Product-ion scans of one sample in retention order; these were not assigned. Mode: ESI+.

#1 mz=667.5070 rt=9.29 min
medium, 5-20%: 666.0065 655.9856 297.2793 173.1502 117.0920 365.2758 369.2650 233.1739 227.2012 503.3667 174.1562 269.7140 658.4694 665.4333 327.7636 540.3873 560.3821. strong, 20-50%: 664.5772 656.4965. very strong, above 50% of base peak: 664.5116 665.0125 665.5177.

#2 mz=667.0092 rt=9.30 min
medium, 5-20%: 656.9947 173.1550 663.5853 115.1103 655.9976 664.3849 175.1357 269.7184 659.4739 663.4689 665.4185 429.2881 115.0776 525.7039 658.4919 487.3242 663.7068 664.1712 233.1727. strong, 20-50%: 664.5916. very strong, above 50% of base peak: 665.0145 664.5101.

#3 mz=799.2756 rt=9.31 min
medium, 5-20%: 313.1957 430.2872 221.1879 429.2787 115.1135 791.9188 438.3459 437.0357 214.1543 115.0768 189.0894 301.9099 371.2379 553.3917 792.2575. strong, 20-50%: 173.1509 175.1362 117.0918 231.1964 796.8122. very strong, above 50% of base peak: 797.6088 797.2711.

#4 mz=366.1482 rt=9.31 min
very strong, above 50% of base peak: 151.1032 243.1016 244.1002 346.9944 364.1730.

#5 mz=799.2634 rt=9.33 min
medium, 5-20%: 175.1328 292.2231 255.1549 793.5535 796.6178 797.4676 792.2672 349.2588 783.3319 214.1522 225.1083 253.1787 267.2242 350.7413 480.3971 540.4016. strong, 20-50%: 173.1539 231.1948 233.1711. very strong, above 50% of base peak: 797.2705 797.6077 799.2537.

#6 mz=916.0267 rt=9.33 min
medium, 5-20%: 175.1319 579.5299 621.5432 878.7739 860.7664 790.5787 661.5168 662.5276 914.4791. strong, 20-50%: 603.5374 914.0059 233.1740 578.5250 896.7896 914.3531 895.7869 117.0913 897.8007 137.1046 604.5388 157.1047. very strong, above 50% of base peak: 577.5148.

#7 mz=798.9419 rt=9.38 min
medium, 5-20%: 796.4911 782.2697 175.1349 343.8980 145.1219 792.9154 193.1435 561.4003 241.1985 300.2060 792.3188 116.1175 174.1422 231.1943. strong, 20-50%: 796.7006 214.1544 117.0909 679.4573 115.1110 793.5873. very strong, above 50% of base peak: 797.2707 173.1531.

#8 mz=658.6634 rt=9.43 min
medium, 5-20%: 360.2810 656.4955 324.8602 368.3676 380.7531 635.9761 385.7975 314.3223 362.2763 264.2724 283.3561 285.2708 339.3188 642.6068 643.6232 292.2914. strong, 20-50%: 284.2676 641.6085 312.3017. very strong, above 50% of base peak: 283.2621 311.2931.

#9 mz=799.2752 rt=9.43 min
medium, 5-20%: 233.1748 173.1531 387.2663 175.1320 117.0901 231.1931 243.1783 291.2189 115.1121 185.1331 797.4349 482.3697 797.4761 157.1145 270.2288 174.1590 793.4182 308.2435 255.1626 129.0935. strong, 20-50%: 797.2682. very strong, above 50% of base peak: 797.6068.

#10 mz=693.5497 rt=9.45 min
strong, 20-50%: 688.4885 692.0262 679.9241 689.7418 157.1220 505.3234 687.9921 685.5215 690.6084 679.4608 690.5687 688.5570 215.1415 269.7224 377.7795 368.2645. very strong, above 50% of base peak: 691.5119 686.4984 687.0067 691.7595 687.2883 687.4932.

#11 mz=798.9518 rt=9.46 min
medium, 5-20%: 291.2087 398.9862 429.2826 793.5862 107.9651 794.8748 116.0756 214.1559 429.2275 588.9663 796.7031 319.2337 370.7716 115.0732 356.7987. strong, 20-50%: 115.1104 231.1947 117.0913 233.1764 174.1530. very strong, above 50% of base peak: 797.2692 173.1530.

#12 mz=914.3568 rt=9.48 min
strong, 20-50%: 233.1733 911.6172 118.0957 175.1297 447.3000 579.5366 679.4564 323.2854 603.5377 329.2502 604.5471 896.8007 115.0732 506.3429 621.4163 864.5779 912.6630 166.1242. very strong, above 50% of base peak: 577.5190 578.5224 895.7992 117.0916.

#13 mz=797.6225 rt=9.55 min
strong, 20-50%: 231.1929 175.1340 233.1708 679.4514 793.2437 792.2661 289.2379 737.4967 788.6028 793.9025 261.7110 291.2259 327.8733 269.7123 423.3367 656.0104 315.1967 749.2377 777.9197. very strong, above 50% of base peak: 117.0910 115.1102 173.1531.

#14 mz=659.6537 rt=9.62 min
medium, 5-20%: 642.6135 641.6063 639.4854 301.2156 312.2993 314.2996 656.4971 505.3259 551.8815 341.3471 447.4835 657.3611 115.0732 138.0932 299.9437 644.5986 657.5548 193.1460 352.7917. strong, 20-50%: 284.2642. very strong, above 50% of base peak: 283.2625 311.2934.

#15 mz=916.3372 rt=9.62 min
strong, 20-50%: 916.3346 914.6891 914.3444 117.0852 186.1224 291.2153 896.7907 728.9913 206.1450 578.5403 447.3000 910.3271 115.0753 380.2488 612.4767 195.1516 232.2117 273.2098 390.2737 880.6108. very strong, above 50% of base peak: 603.5366 895.7839.

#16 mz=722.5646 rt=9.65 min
strong, 20-50%: 517.0287 176.1338 706.4993 716.2808 706.7061 715.0194 716.7672 719.2825 362.9428 410.3084 534.7361. very strong, above 50% of base peak: 719.5362 720.5272 117.0923 720.7798 720.2763 719.0344 719.7891 716.0233 505.3429 233.1731 716.5258.

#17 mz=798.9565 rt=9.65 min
medium, 5-20%: 117.0895 231.1963 175.1316 791.6165 485.3467 793.2572 137.1045 543.4004 203.1560 371.2488 791.9271 793.5918 359.9569 234.1854 488.3385 792.6405 119.1091. strong, 20-50%: 233.1736 173.1527 289.2338 115.1114. very strong, above 50% of base peak: 797.2690.

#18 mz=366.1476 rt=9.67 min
strong, 20-50%: 364.2926 244.1042. very strong, above 50% of base peak: 243.0971 129.9874 107.9694 215.9415.

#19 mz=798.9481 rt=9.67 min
medium, 5-20%: 231.1958 791.9117 793.5937 233.1759 429.2802 313.2040 115.1119 371.2373 793.2846 255.1565 301.2195 487.3111 796.0813 379.7533 116.1143 344.2445 437.2935 738.2382 792.5904. strong, 20-50%: 173.1542 117.0884. very strong, above 50% of base peak: 797.2652.

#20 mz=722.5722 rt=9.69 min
strong, 20-50%: 613.3928 474.1195 137.1074 380.2570 297.8953 347.9356 717.5143 615.4527 677.4695 716.8363. very strong, above 50% of base peak: 720.2778 721.0331 720.7767 716.0540 175.1338 719.5073 719.5497 714.0365 717.0120 115.1097 365.8004 446.3196.

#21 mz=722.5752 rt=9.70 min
strong, 20-50%: 714.5221 297.2777 717.0299 719.0645 720.2763 251.1862 233.1767 718.5746 173.1515 719.2740 719.9083 349.2606. very strong, above 50% of base peak: 117.0903 714.0311 720.0629 115.1128 719.5498 721.0374 720.5255 175.1324 720.7748 719.7896.

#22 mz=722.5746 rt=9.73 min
strong, 20-50%: 233.1704 206.1376 416.0750 650.8173 720.5107 306.3267 714.5403 347.7722 371.2377 458.3404 720.7744 215.1485 343.2526 427.3637. very strong, above 50% of base peak: 720.2687 117.0902 721.0413 175.1310 173.1545 719.0949 600.9151 720.0693.

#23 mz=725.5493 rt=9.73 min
medium, 5-20%: 173.1536 298.7399 724.0477 310.3122 714.5355 505.3346 721.3019 485.3332 707.7042 721.7681 203.1672 115.1116 270.7258 475.6845 717.9861 174.1550 324.1117 330.2323. strong, 20-50%: 723.5549 722.3376. very strong, above 50% of base peak: 722.5488 723.0565.

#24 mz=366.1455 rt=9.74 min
very strong, above 50% of base peak: 290.3293 141.1117 151.0927 267.1620 107.9672.

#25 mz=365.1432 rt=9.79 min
very strong, above 50% of base peak: 350.2418 252.8748 362.3083.

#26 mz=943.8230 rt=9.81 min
strong, 20-50%: 941.7737 886.7839 299.7308 886.8198 227.1652 234.1704 887.8073 941.3248 93.0718 157.0973 689.5914 923.8373 662.5455 937.6380 227.9450 439.2390 571.8889 574.9006 622.5513 651.2139. very strong, above 50% of base peak: 604.5417 605.5361.

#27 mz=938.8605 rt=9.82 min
medium, 5-20%: 922.8089 921.8187 887.8002 605.5368 903.8079 883.7992 911.6280 173.1623 325.2155 621.5400 215.1418 935.3489 165.1572 465.8329 612.9196 167.1433 632.1271 799.6813. strong, 20-50%: 885.8004 886.7899. very strong, above 50% of base peak: 603.5359 604.5322.

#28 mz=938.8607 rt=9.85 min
medium, 5-20%: 606.5538 885.7986 109.1022 923.8196 886.7954 936.9969 95.0869 265.2498 294.9341 339.2840 936.6781 91.0572 930.3509 605.5355 887.8003 121.1123 158.9639 242.1871 737.4890 230.0626. strong, 20-50%: 604.5347. very strong, above 50% of base peak: 603.5327.

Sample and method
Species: Homo sapiens
Mass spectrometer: maXis
Preparation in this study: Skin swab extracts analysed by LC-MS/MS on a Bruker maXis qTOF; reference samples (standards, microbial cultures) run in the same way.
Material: skin swab
Project: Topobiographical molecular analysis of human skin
